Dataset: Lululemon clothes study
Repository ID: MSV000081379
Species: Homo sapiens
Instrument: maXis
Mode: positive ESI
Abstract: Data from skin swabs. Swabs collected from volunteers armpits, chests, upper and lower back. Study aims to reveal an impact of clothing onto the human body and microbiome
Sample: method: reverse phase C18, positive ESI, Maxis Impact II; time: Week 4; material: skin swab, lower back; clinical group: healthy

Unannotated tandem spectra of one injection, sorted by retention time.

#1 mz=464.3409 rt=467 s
```text
pico m/z 115.1109, int. 100
pico m/z 173.1589, int. 40
pico m/z 329.2278, int. 32
pico m/z 383.3065, int. 29
pico m/z 173.1336, int. 22
pico m/z 81.0331, int. 20
pico m/z 174.1550, int. 20
pico m/z 178.1162, int. 18
pico m/z 254.1373, int. 18
pico m/z 251.1934, int. 18
pico m/z 117.0887, int. 17
pico m/z 190.0107, int. 17
pico m/z 185.1321, int. 17
pico m/z 197.2318, int. 17
pico m/z 97.0989, int. 16
pico m/z 331.2182, int. 16
pico m/z 99.0419, int. 16
pico m/z 255.1479, int. 16
```

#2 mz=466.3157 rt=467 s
```text
pico m/z 466.3204, int. 100
pico m/z 173.1551, int. 14
pico m/z 387.2859, int. 10
pico m/z 185.1374, int. 9
pico m/z 464.2873, int. 8
pico m/z 214.1660, int. 8
pico m/z 463.8068, int. 8
pico m/z 93.0647, int. 7
pico m/z 358.2354, int. 7
pico m/z 97.1016, int. 6
pico m/z 251.2383, int. 6
pico m/z 255.1550, int. 6
pico m/z 203.1068, int. 6
pico m/z 269.2783, int. 6
pico m/z 231.1953, int. 6
pico m/z 325.0361, int. 6
pico m/z 429.3233, int. 6
pico m/z 117.0912, int. 6
```

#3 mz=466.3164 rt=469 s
```text
pico m/z 466.3193, int. 100
pico m/z 115.1117, int. 18
pico m/z 463.8435, int. 8
pico m/z 125.1022, int. 8
pico m/z 173.1589, int. 8
pico m/z 174.1577, int. 7
pico m/z 233.1758, int. 7
pico m/z 383.3277, int. 7
pico m/z 455.8458, int. 7
pico m/z 371.7032, int. 7
pico m/z 81.0284, int. 7
pico m/z 117.0827, int. 7
pico m/z 371.2349, int. 7
pico m/z 298.1505, int. 6
pico m/z 429.2948, int. 6
pico m/z 464.2510, int. 6
pico m/z 175.1499, int. 6
pico m/z 369.2614, int. 6
```

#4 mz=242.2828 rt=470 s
```text
pico m/z 160.9486, int. 100
pico m/z 193.0535, int. 72
pico m/z 225.2459, int. 61
pico m/z 226.1734, int. 61
pico m/z 184.8878, int. 58
pico m/z 176.0783, int. 17
pico m/z 225.8410, int. 17
```

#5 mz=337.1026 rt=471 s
```text
pico m/z 337.1026, int. 100
pico m/z 254.8203, int. 24
pico m/z 319.2911, int. 24
pico m/z 320.8124, int. 24
```

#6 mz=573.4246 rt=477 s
```text
pico m/z 195.0844, int. 100
pico m/z 256.1066, int. 97
pico m/z 492.6567, int. 86
pico m/z 184.8879, int. 83
pico m/z 540.4861, int. 80
pico m/z 337.0978, int. 71
pico m/z 520.4977, int. 71
pico m/z 385.8131, int. 60
pico m/z 571.5223, int. 60
pico m/z 385.2422, int. 54
pico m/z 494.4264, int. 54
pico m/z 180.9181, int. 51
pico m/z 410.1761, int. 51
pico m/z 411.9406, int. 51
pico m/z 571.4652, int. 51
pico m/z 395.1433, int. 49
pico m/z 406.1889, int. 49
pico m/z 543.3833, int. 46
```

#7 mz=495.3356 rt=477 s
```text
pico m/z 495.3412, int. 100
pico m/z 173.1540, int. 16
pico m/z 115.1117, int. 14
pico m/z 185.1318, int. 9
pico m/z 175.1285, int. 8
pico m/z 331.2161, int. 7
pico m/z 270.3163, int. 5
pico m/z 145.1062, int. 5
pico m/z 196.1346, int. 5
pico m/z 268.3098, int. 5
pico m/z 117.0760, int. 5
pico m/z 81.0307, int. 4
pico m/z 247.1231, int. 4
pico m/z 485.3642, int. 4
pico m/z 77.0573, int. 4
pico m/z 80.9458, int. 4
pico m/z 158.1215, int. 4
pico m/z 174.1547, int. 4
```

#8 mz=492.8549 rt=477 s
```text
pico m/z 173.1530, int. 100
pico m/z 115.1119, int. 84
pico m/z 185.1385, int. 33
pico m/z 271.3177, int. 31
pico m/z 332.2198, int. 24
pico m/z 214.1515, int. 23
pico m/z 272.1953, int. 23
pico m/z 482.3808, int. 23
pico m/z 213.1102, int. 22
pico m/z 77.0590, int. 21
pico m/z 94.0759, int. 20
pico m/z 331.2043, int. 20
pico m/z 347.2784, int. 20
pico m/z 485.3459, int. 20
pico m/z 243.1808, int. 20
pico m/z 292.0298, int. 20
pico m/z 81.0336, int. 19
pico m/z 210.0502, int. 19
```

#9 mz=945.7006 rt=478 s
```text
pico m/z 117.0913, int. 100
pico m/z 173.1550, int. 75
pico m/z 115.1126, int. 65
pico m/z 289.2334, int. 65
pico m/z 231.1961, int. 64
pico m/z 177.1546, int. 33
pico m/z 867.5873, int. 31
pico m/z 159.1343, int. 23
pico m/z 152.0924, int. 20
pico m/z 249.2125, int. 20
pico m/z 115.0763, int. 20
pico m/z 175.1407, int. 19
pico m/z 116.1147, int. 19
pico m/z 232.1982, int. 18
pico m/z 292.2187, int. 18
pico m/z 174.1561, int. 17
pico m/z 523.4006, int. 17
pico m/z 191.1630, int. 16
```

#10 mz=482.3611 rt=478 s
```text
pico m/z 173.1528, int. 100
pico m/z 117.0910, int. 92
pico m/z 115.1112, int. 89
pico m/z 101.0963, int. 73
pico m/z 175.1323, int. 69
pico m/z 231.1916, int. 64
pico m/z 214.1570, int. 54
pico m/z 81.0326, int. 48
pico m/z 233.1730, int. 43
pico m/z 174.1604, int. 36
pico m/z 349.2570, int. 29
pico m/z 310.2469, int. 27
pico m/z 388.2748, int. 25
pico m/z 97.1035, int. 25
pico m/z 424.3527, int. 24
pico m/z 194.1150, int. 23
pico m/z 118.1060, int. 22
pico m/z 185.1318, int. 22
```

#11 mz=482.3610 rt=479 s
```text
pico m/z 115.1102, int. 100
pico m/z 117.0906, int. 83
pico m/z 173.1516, int. 55
pico m/z 231.1925, int. 48
pico m/z 233.1720, int. 33
pico m/z 349.2594, int. 29
pico m/z 371.2374, int. 27
pico m/z 101.1002, int. 26
pico m/z 251.1894, int. 26
pico m/z 249.2033, int. 24
pico m/z 429.2678, int. 22
pico m/z 311.2212, int. 22
pico m/z 81.0308, int. 19
pico m/z 116.1171, int. 18
pico m/z 159.0950, int. 18
pico m/z 175.1343, int. 18
pico m/z 194.1320, int. 16
pico m/z 480.5643, int. 16
```

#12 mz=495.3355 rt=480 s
```text
pico m/z 495.3411, int. 100
pico m/z 115.1134, int. 8
pico m/z 173.1554, int. 7
pico m/z 117.0898, int. 4
pico m/z 429.2716, int. 3
pico m/z 231.1960, int. 3
pico m/z 185.1321, int. 3
pico m/z 205.0728, int. 3
pico m/z 117.1150, int. 2
pico m/z 446.3045, int. 2
pico m/z 484.8388, int. 2
pico m/z 371.2400, int. 2
pico m/z 487.7504, int. 2
pico m/z 330.2307, int. 2
pico m/z 243.1761, int. 2
pico m/z 81.0312, int. 2
pico m/z 214.1604, int. 2
pico m/z 215.1641, int. 2
```

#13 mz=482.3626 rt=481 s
```text
pico m/z 115.1113, int. 100
pico m/z 173.1534, int. 92
pico m/z 175.1330, int. 60
pico m/z 117.0894, int. 44
pico m/z 371.2383, int. 41
pico m/z 81.0336, int. 39
pico m/z 231.1958, int. 39
pico m/z 232.2017, int. 31
pico m/z 233.1716, int. 29
pico m/z 116.1150, int. 28
pico m/z 115.0851, int. 26
pico m/z 215.1319, int. 24
pico m/z 101.0961, int. 23
pico m/z 369.2744, int. 23
pico m/z 308.2478, int. 21
pico m/z 185.1321, int. 21
pico m/z 329.2001, int. 20
pico m/z 173.1222, int. 19
```

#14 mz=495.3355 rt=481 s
```text
pico m/z 495.3394, int. 100
pico m/z 115.1117, int. 20
pico m/z 270.3156, int. 16
pico m/z 173.1523, int. 12
pico m/z 429.2935, int. 10
pico m/z 484.8523, int. 7
pico m/z 81.0282, int. 7
pico m/z 117.0931, int. 7
pico m/z 185.1316, int. 7
pico m/z 116.1039, int. 7
pico m/z 179.1864, int. 7
pico m/z 427.3029, int. 7
pico m/z 447.2953, int. 7
pico m/z 173.1311, int. 6
pico m/z 175.0967, int. 6
pico m/z 327.2113, int. 6
pico m/z 359.2191, int. 6
pico m/z 430.2720, int. 6
```

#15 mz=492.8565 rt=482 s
```text
pico m/z 115.1122, int. 100
pico m/z 173.1511, int. 78
pico m/z 270.3154, int. 43
pico m/z 487.3270, int. 29
pico m/z 117.0869, int. 24
pico m/z 81.0327, int. 22
pico m/z 234.2224, int. 22
pico m/z 310.2326, int. 22
pico m/z 237.1420, int. 22
pico m/z 427.3044, int. 22
pico m/z 445.2633, int. 22
pico m/z 131.1061, int. 21
pico m/z 262.7138, int. 21
pico m/z 387.2145, int. 21
pico m/z 445.2969, int. 20
pico m/z 429.2896, int. 20
pico m/z 157.1238, int. 19
pico m/z 173.1180, int. 19
```

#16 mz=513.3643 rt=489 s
```text
pico m/z 173.1545, int. 100
pico m/z 115.1115, int. 78
pico m/z 117.0905, int. 74
pico m/z 231.1934, int. 64
pico m/z 233.1726, int. 48
pico m/z 513.3708, int. 47
pico m/z 251.1958, int. 45
pico m/z 175.1280, int. 35
pico m/z 291.2155, int. 33
pico m/z 407.2945, int. 32
pico m/z 427.3042, int. 31
pico m/z 191.1662, int. 28
pico m/z 445.3160, int. 27
pico m/z 243.1824, int. 25
pico m/z 371.2677, int. 24
pico m/z 503.3639, int. 23
pico m/z 193.2064, int. 22
pico m/z 115.0552, int. 22
```

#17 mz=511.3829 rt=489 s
```text
pico m/z 117.0920, int. 100
pico m/z 115.1109, int. 99
pico m/z 173.1525, int. 78
pico m/z 175.1341, int. 76
pico m/z 233.1713, int. 57
pico m/z 508.5543, int. 31
pico m/z 118.0950, int. 29
pico m/z 101.0953, int. 28
pico m/z 505.5780, int. 25
pico m/z 234.1726, int. 24
pico m/z 243.1824, int. 22
pico m/z 81.0463, int. 21
pico m/z 289.2379, int. 21
pico m/z 369.2628, int. 21
pico m/z 407.3087, int. 20
pico m/z 134.1129, int. 20
pico m/z 215.1408, int. 20
pico m/z 291.2166, int. 19
```

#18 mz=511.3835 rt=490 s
```text
pico m/z 173.1547, int. 100
pico m/z 115.1117, int. 85
pico m/z 117.0907, int. 76
pico m/z 81.0301, int. 34
pico m/z 233.1734, int. 32
pico m/z 231.1973, int. 22
pico m/z 175.1307, int. 19
pico m/z 485.3478, int. 19
pico m/z 214.1570, int. 18
pico m/z 173.1198, int. 17
pico m/z 99.0817, int. 16
pico m/z 429.2797, int. 16
pico m/z 176.1294, int. 15
pico m/z 423.3357, int. 15
pico m/z 291.2183, int. 13
pico m/z 307.2503, int. 13
pico m/z 185.1321, int. 13
pico m/z 193.1432, int. 13
```

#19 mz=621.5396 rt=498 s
```text
pico m/z 621.5399, int. 100
pico m/z 391.0099, int. 24
pico m/z 231.1970, int. 21
pico m/z 453.7251, int. 21
pico m/z 485.2330, int. 21
pico m/z 559.2965, int. 21
pico m/z 605.5311, int. 21
pico m/z 254.2522, int. 20
pico m/z 454.3276, int. 19
pico m/z 267.9448, int. 18
pico m/z 553.3405, int. 18
pico m/z 175.1312, int. 17
pico m/z 528.3560, int. 17
pico m/z 284.0973, int. 16
pico m/z 384.7386, int. 16
pico m/z 474.2716, int. 16
pico m/z 568.1857, int. 15
pico m/z 425.3094, int. 14
```

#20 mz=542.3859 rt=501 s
```text
pico m/z 173.1528, int. 100
pico m/z 115.1110, int. 75
pico m/z 117.0912, int. 68
pico m/z 175.1321, int. 46
pico m/z 231.1955, int. 23
pico m/z 233.1752, int. 23
pico m/z 81.0313, int. 21
pico m/z 214.1528, int. 18
pico m/z 116.1144, int. 17
pico m/z 291.2162, int. 14
pico m/z 429.2799, int. 13
pico m/z 369.2659, int. 13
pico m/z 243.1779, int. 13
pico m/z 371.2401, int. 12
pico m/z 174.1581, int. 12
pico m/z 118.0948, int. 12
pico m/z 255.1539, int. 11
pico m/z 115.0729, int. 10
```

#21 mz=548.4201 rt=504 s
```text
pico m/z 115.1113, int. 100
pico m/z 173.1529, int. 74
pico m/z 214.1555, int. 37
pico m/z 117.0902, int. 34
pico m/z 174.1528, int. 21
pico m/z 175.1343, int. 20
pico m/z 487.3166, int. 19
pico m/z 298.3433, int. 17
pico m/z 542.3835, int. 17
pico m/z 81.0308, int. 16
pico m/z 243.1739, int. 16
pico m/z 231.1958, int. 14
pico m/z 249.2075, int. 14
pico m/z 331.2071, int. 14
pico m/z 545.3644, int. 14
pico m/z 173.1938, int. 13
pico m/z 311.2222, int. 13
pico m/z 387.2740, int. 13
```

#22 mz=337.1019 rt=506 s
```text
pico m/z 337.1057, int. 100
pico m/z 197.1205, int. 29
pico m/z 258.8647, int. 29
pico m/z 111.0826, int. 25
pico m/z 134.9605, int. 23
pico m/z 320.2108, int. 21
pico m/z 184.8801, int. 19
pico m/z 318.2360, int. 16
pico m/z 335.1778, int. 13
pico m/z 175.9889, int. 11
pico m/z 335.2871, int. 10
pico m/z 217.9362, int. 5
```

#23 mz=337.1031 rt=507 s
```text
pico m/z 337.1042, int. 100
pico m/z 109.1058, int. 8
pico m/z 320.2853, int. 7
pico m/z 275.2353, int. 6
pico m/z 316.9935, int. 6
```

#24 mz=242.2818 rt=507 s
```text
pico m/z 242.2854, int. 100
pico m/z 242.3379, int. 25
pico m/z 241.1036, int. 22
pico m/z 242.1240, int. 20
pico m/z 242.6201, int. 9
pico m/z 242.3658, int. 9
```

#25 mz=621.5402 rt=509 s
```text
pico m/z 621.5405, int. 100
pico m/z 619.3969, int. 12
pico m/z 99.0836, int. 12
pico m/z 309.3176, int. 11
pico m/z 387.2731, int. 11
pico m/z 307.0906, int. 10
pico m/z 311.0608, int. 10
pico m/z 619.4527, int. 10
pico m/z 175.1335, int. 10
pico m/z 573.3752, int. 10
pico m/z 543.3877, int. 9
pico m/z 599.8926, int. 9
pico m/z 482.2229, int. 8
pico m/z 505.3567, int. 8
pico m/z 117.0909, int. 8
pico m/z 398.3361, int. 8
pico m/z 167.9403, int. 7
pico m/z 329.2243, int. 7
```

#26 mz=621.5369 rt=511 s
```text
pico m/z 621.5402, int. 100
pico m/z 115.0703, int. 20
pico m/z 618.3941, int. 19
pico m/z 582.9089, int. 18
pico m/z 600.8771, int. 18
pico m/z 619.3602, int. 17
pico m/z 237.2278, int. 15
pico m/z 231.1329, int. 14
pico m/z 538.4412, int. 14
pico m/z 600.4245, int. 14
pico m/z 596.9065, int. 14
pico m/z 597.3298, int. 14
pico m/z 247.0413, int. 13
pico m/z 425.3372, int. 13
pico m/z 263.8381, int. 13
pico m/z 542.3206, int. 13
pico m/z 117.0916, int. 12
pico m/z 619.1703, int. 12
```

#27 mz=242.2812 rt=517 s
```text
pico m/z 175.9540, int. 100
```

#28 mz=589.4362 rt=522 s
```text
pico m/z 117.0916, int. 100
pico m/z 175.1329, int. 88
pico m/z 173.1538, int. 67
pico m/z 115.1118, int. 64
pico m/z 587.5405, int. 53
pico m/z 233.1713, int. 50
pico m/z 291.2169, int. 35
pico m/z 176.1385, int. 32
pico m/z 407.2932, int. 22
pico m/z 173.1174, int. 21
pico m/z 419.3010, int. 20
pico m/z 174.1511, int. 19
pico m/z 245.0329, int. 19
pico m/z 99.0877, int. 18
pico m/z 116.8626, int. 18
pico m/z 157.1216, int. 18
pico m/z 177.1396, int. 18
pico m/z 262.1976, int. 18
```

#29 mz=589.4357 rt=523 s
```text
pico m/z 173.1522, int. 100
pico m/z 115.1109, int. 94
pico m/z 117.0911, int. 83
pico m/z 233.1725, int. 65
pico m/z 587.5419, int. 59
pico m/z 175.1278, int. 46
pico m/z 349.2375, int. 31
pico m/z 193.1474, int. 30
pico m/z 135.0997, int. 29
pico m/z 176.1352, int. 29
pico m/z 115.0783, int. 27
pico m/z 157.1163, int. 26
pico m/z 174.1574, int. 26
pico m/z 523.3265, int. 26
pico m/z 289.2316, int. 25
pico m/z 587.9145, int. 24
pico m/z 116.1145, int. 24
pico m/z 309.2052, int. 23
```

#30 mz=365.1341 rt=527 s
```text
pico m/z 365.1302, int. 100
pico m/z 326.7644, int. 28
pico m/z 363.1473, int. 23
pico m/z 87.0461, int. 22
pico m/z 343.0503, int. 19
pico m/z 324.1561, int. 14
pico m/z 362.8400, int. 10
pico m/z 350.4334, int. 9
```

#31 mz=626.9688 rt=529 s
```text
pico m/z 115.1112, int. 100
pico m/z 173.1535, int. 78
pico m/z 233.1781, int. 46
pico m/z 175.1329, int. 41
pico m/z 231.1984, int. 39
pico m/z 117.0885, int. 33
pico m/z 174.1585, int. 23
pico m/z 307.2580, int. 19
pico m/z 214.1579, int. 17
pico m/z 99.0800, int. 16
pico m/z 371.2349, int. 16
pico m/z 505.3398, int. 15
pico m/z 234.1721, int. 15
pico m/z 369.2664, int. 14
pico m/z 101.0986, int. 14
pico m/z 429.2783, int. 13
pico m/z 157.1232, int. 13
pico m/z 289.2371, int. 13
```

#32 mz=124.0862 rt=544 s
```text
pico m/z 124.0852, int. 100
pico m/z 83.0575, int. 10
```

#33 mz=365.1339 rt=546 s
```text
pico m/z 365.1376, int. 100
pico m/z 363.1859, int. 14
pico m/z 309.2060, int. 11
pico m/z 320.1854, int. 11
pico m/z 342.0815, int. 8
pico m/z 209.2544, int. 3
```

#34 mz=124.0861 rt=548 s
```text
pico m/z 124.0867, int. 100
pico m/z 124.0420, int. 11
pico m/z 123.0892, int. 8
pico m/z 124.3260, int. 8
pico m/z 124.2239, int. 5
```

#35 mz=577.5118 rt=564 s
```text
pico m/z 577.5176, int. 100
pico m/z 575.8531, int. 12
pico m/z 157.1568, int. 9
pico m/z 551.9745, int. 9
pico m/z 98.1051, int. 8
pico m/z 455.3351, int. 8
pico m/z 575.5446, int. 8
pico m/z 129.1076, int. 8
pico m/z 242.2455, int. 8
pico m/z 507.1197, int. 8
pico m/z 366.1455, int. 7
pico m/z 337.1281, int. 7
pico m/z 575.4174, int. 7
pico m/z 343.1772, int. 6
pico m/z 487.2935, int. 6
pico m/z 507.4292, int. 6
pico m/z 574.3221, int. 6
pico m/z 240.9949, int. 6
```

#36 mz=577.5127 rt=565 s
```text
pico m/z 577.5172, int. 100
pico m/z 575.5144, int. 12
pico m/z 524.5830, int. 12
pico m/z 571.9149, int. 11
pico m/z 561.3391, int. 10
pico m/z 448.3633, int. 9
pico m/z 87.0484, int. 9
pico m/z 101.0743, int. 9
pico m/z 337.0990, int. 9
pico m/z 173.1895, int. 8
pico m/z 528.3481, int. 8
pico m/z 560.5513, int. 8
pico m/z 267.1589, int. 7
pico m/z 326.7841, int. 7
pico m/z 354.9793, int. 7
pico m/z 370.2728, int. 7
pico m/z 538.5915, int. 7
pico m/z 409.7663, int. 7
```

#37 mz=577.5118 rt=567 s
```text
pico m/z 308.1535, int. 100
pico m/z 185.1295, int. 94
pico m/z 173.1509, int. 91
pico m/z 193.0459, int. 91
pico m/z 269.8769, int. 91
pico m/z 359.2579, int. 88
pico m/z 238.9156, int. 85
pico m/z 326.3878, int. 85
pico m/z 530.0518, int. 82
pico m/z 273.9753, int. 76
pico m/z 284.2744, int. 76
pico m/z 473.3360, int. 74
pico m/z 574.5367, int. 68
pico m/z 338.3466, int. 65
pico m/z 569.9301, int. 65
pico m/z 181.0847, int. 62
pico m/z 296.2588, int. 62
pico m/z 311.2235, int. 62
```

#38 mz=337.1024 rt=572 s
```text
pico m/z 337.1029, int. 100
pico m/z 335.2122, int. 8
pico m/z 285.0171, int. 8
pico m/z 335.1805, int. 7
pico m/z 277.1411, int. 6
pico m/z 297.2456, int. 5
pico m/z 133.1088, int. 4
pico m/z 178.0763, int. 4
pico m/z 319.2876, int. 3
```

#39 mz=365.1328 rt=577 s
```text
pico m/z 365.1373, int. 100
pico m/z 309.1329, int. 25
pico m/z 297.0019, int. 16
pico m/z 304.1521, int. 13
pico m/z 363.1017, int. 13
pico m/z 197.0864, int. 12
pico m/z 363.1852, int. 12
pico m/z 182.0070, int. 11
pico m/z 298.9958, int. 11
pico m/z 199.2506, int. 7
pico m/z 244.8457, int. 4
```

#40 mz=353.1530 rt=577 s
```text
pico m/z 353.1558, int. 100
pico m/z 337.2729, int. 20
pico m/z 351.2130, int. 14
pico m/z 183.8439, int. 13
pico m/z 351.4221, int. 12
```

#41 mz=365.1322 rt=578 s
```text
pico m/z 365.1352, int. 100
pico m/z 80.9492, int. 11
pico m/z 363.1709, int. 11
pico m/z 125.0795, int. 10
pico m/z 307.1463, int. 10
pico m/z 363.2498, int. 7
pico m/z 322.9669, int. 7
pico m/z 135.0758, int. 6
pico m/z 196.8684, int. 6
pico m/z 226.9466, int. 6
pico m/z 309.1214, int. 5
pico m/z 310.1271, int. 5
pico m/z 363.2080, int. 5
pico m/z 319.2306, int. 5
pico m/z 363.2915, int. 5
pico m/z 361.6953, int. 4
pico m/z 333.1637, int. 4
pico m/z 249.1428, int. 4
```

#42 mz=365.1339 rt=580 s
```text
pico m/z 365.1364, int. 100
pico m/z 243.0975, int. 20
pico m/z 348.9847, int. 16
pico m/z 362.4380, int. 15
pico m/z 303.0764, int. 14
pico m/z 304.9723, int. 14
pico m/z 80.9474, int. 13
pico m/z 306.0862, int. 13
pico m/z 252.8753, int. 9
```

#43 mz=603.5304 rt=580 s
```text
pico m/z 603.5305, int. 100
pico m/z 115.1103, int. 22
pico m/z 601.5618, int. 22
pico m/z 137.1040, int. 22
pico m/z 166.0616, int. 19
pico m/z 295.3294, int. 17
pico m/z 601.5276, int. 17
pico m/z 330.2838, int. 17
pico m/z 601.3664, int. 16
pico m/z 601.4494, int. 15
pico m/z 265.0362, int. 14
pico m/z 310.2785, int. 14
pico m/z 371.3217, int. 13
pico m/z 601.1418, int. 13
pico m/z 173.1781, int. 13
pico m/z 251.1208, int. 13
pico m/z 235.0885, int. 12
pico m/z 333.2582, int. 12
```

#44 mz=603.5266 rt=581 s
```text
pico m/z 603.5303, int. 100
pico m/z 601.5418, int. 18
pico m/z 554.8861, int. 18
pico m/z 141.1629, int. 13
pico m/z 233.1870, int. 13
pico m/z 90.9726, int. 13
pico m/z 208.9603, int. 12
pico m/z 294.0303, int. 12
pico m/z 599.9363, int. 12
pico m/z 83.0827, int. 12
pico m/z 601.1906, int. 10
pico m/z 600.4584, int. 10
pico m/z 311.2961, int. 9
pico m/z 478.7087, int. 9
pico m/z 529.1835, int. 9
pico m/z 600.5023, int. 9
pico m/z 445.3091, int. 9
pico m/z 502.3347, int. 9
```

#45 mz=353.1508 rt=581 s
```text
pico m/z 351.2108, int. 100
pico m/z 103.0797, int. 45
pico m/z 321.2477, int. 43
pico m/z 109.0432, int. 41
pico m/z 284.8961, int. 39
pico m/z 351.1234, int. 33
pico m/z 219.0159, int. 31
pico m/z 239.0963, int. 18
```

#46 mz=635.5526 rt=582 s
```text
pico m/z 635.5533, int. 100
pico m/z 622.9169, int. 20
pico m/z 354.2304, int. 18
pico m/z 530.3478, int. 17
pico m/z 264.2684, int. 16
pico m/z 545.3715, int. 16
pico m/z 117.0837, int. 15
pico m/z 252.2740, int. 15
pico m/z 236.2227, int. 14
pico m/z 332.2519, int. 14
pico m/z 365.7172, int. 13
pico m/z 370.2441, int. 13
pico m/z 563.3647, int. 13
pico m/z 633.1578, int. 13
pico m/z 81.0281, int. 12
pico m/z 239.0778, int. 12
pico m/z 347.2755, int. 12
pico m/z 371.2488, int. 12
```

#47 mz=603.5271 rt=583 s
```text
pico m/z 603.5320, int. 100
pico m/z 545.3715, int. 20
pico m/z 469.3651, int. 16
pico m/z 203.1289, int. 16
pico m/z 175.1229, int. 15
pico m/z 234.1795, int. 15
pico m/z 288.1287, int. 15
pico m/z 117.0908, int. 14
pico m/z 438.2728, int. 14
pico m/z 413.1373, int. 13
pico m/z 599.4194, int. 13
pico m/z 310.2920, int. 13
pico m/z 265.1270, int. 10
pico m/z 546.3765, int. 9
pico m/z 293.1057, int. 8
pico m/z 434.1924, int. 8
pico m/z 532.9881, int. 8
pico m/z 600.5316, int. 7
```

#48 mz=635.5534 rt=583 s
```text
pico m/z 635.5582, int. 100
pico m/z 99.0776, int. 26
pico m/z 283.2675, int. 26
pico m/z 102.0994, int. 24
pico m/z 269.2579, int. 23
pico m/z 563.3729, int. 23
pico m/z 101.0958, int. 21
pico m/z 438.8108, int. 20
pico m/z 564.5161, int. 20
pico m/z 632.5967, int. 20
pico m/z 486.3510, int. 20
pico m/z 571.0408, int. 20
pico m/z 268.2621, int. 19
pico m/z 362.8665, int. 19
pico m/z 618.6011, int. 18
pico m/z 173.1519, int. 18
pico m/z 602.4266, int. 18
pico m/z 331.2254, int. 17
```

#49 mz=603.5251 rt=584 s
```text
pico m/z 603.5304, int. 100
pico m/z 349.1931, int. 15
pico m/z 117.0908, int. 14
pico m/z 175.1255, int. 12
pico m/z 458.9778, int. 12
pico m/z 469.3435, int. 12
pico m/z 488.3250, int. 12
pico m/z 216.9195, int. 10
pico m/z 371.2142, int. 10
pico m/z 418.9663, int. 9
pico m/z 101.0978, int. 9
pico m/z 318.8500, int. 8
pico m/z 271.0942, int. 8
pico m/z 601.5422, int. 7
pico m/z 601.1174, int. 5
```

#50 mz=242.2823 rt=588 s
```text
pico m/z 203.1232, int. 100
pico m/z 198.1278, int. 89
pico m/z 203.0267, int. 86
pico m/z 166.8632, int. 79
```

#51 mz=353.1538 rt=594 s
```text
pico m/z 353.1577, int. 100
pico m/z 351.2024, int. 30
pico m/z 216.9137, int. 21
pico m/z 103.0757, int. 19
pico m/z 175.0359, int. 16
```

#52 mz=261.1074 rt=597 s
```text
pico m/z 217.1484, int. 100
pico m/z 261.1091, int. 82
pico m/z 189.0922, int. 79
pico m/z 159.0742, int. 68
pico m/z 199.1579, int. 56
pico m/z 245.1543, int. 50
pico m/z 152.9727, int. 18
```

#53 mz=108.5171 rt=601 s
```text
pico m/z 87.0035, int. 100
pico m/z 90.0142, int. 86
pico m/z 102.0613, int. 21
```

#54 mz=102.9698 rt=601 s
```text
pico m/z 88.0239, int. 100
pico m/z 84.9596, int. 95
pico m/z 102.9702, int. 46
pico m/z 79.0205, int. 40
pico m/z 82.0226, int. 34
pico m/z 97.0151, int. 26
pico m/z 83.0665, int. 8
```
